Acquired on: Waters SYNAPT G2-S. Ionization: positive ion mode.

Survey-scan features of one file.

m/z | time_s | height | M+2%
129.015 | 34 | 9.2e3 | -
144.993 | 34 | 3.1e3 | -
170.093 | 37 | 7.9e4 | -
110.072 | 37 | 4.3e3 | -
114.067 | 42 | 3.5e5 | -
118.087 | 42 | 1.6e4 | -
212.103 | 46 | 4.8e4 | -
124.087 | 46 | 1.2e4 | -
164.921 | 46 | 8.8e3 | -
314.085 | 46 | 7.0e3 | -
269.124 | 46 | 6.3e3 | -
277.089 | 46 | 5.6e3 | -
171.077 | 46 | 4.2e3 | -
153.066 | 51 | 1.7e5 | -
230.158 | 51 | 8.7e4 | -
136.040 | 51 | 3.4e4 | -
142.087 | 51 | 3.3e4 | -
144.102 | 51 | 2.5e4 | -
137.046 | 51 | 2.3e4 | -
182.081 | 51 | 1.9e4 | -
184.060 | 51 | 1.8e4 | -
130.050 | 51 | 1.1e4 | -
126.055 | 51 | 9.2e3 | -
112.040 | 51 | 8.3e3 | -
116.071 | 51 | 5.9e3 | -
100.076 | 51 | 5.3e3 | -
125.072 | 51 | 5.3e3 | -
140.071 | 51 | 5.0e3 | -
217.155 | 51 | 4.9e3 | -
248.113 | 51 | 4.5e3 | -
154.087 | 51 | 4.0e3 | -
170.081 | 51 | 3.9e3 | -
169.060 | 51 | 3.7e3 | -
217.129 | 51 | 3.6e3 | -
196.060 | 51 | 3.6e3 | -
112.051 | 51 | 3.6e3 | -
128.071 | 51 | 3.3e3 | -
252.972 | 51 | 3.2e3 | -
198.076 | 51 | 3.2e3 | -
160.133 | 51 | 3.2e3 | -
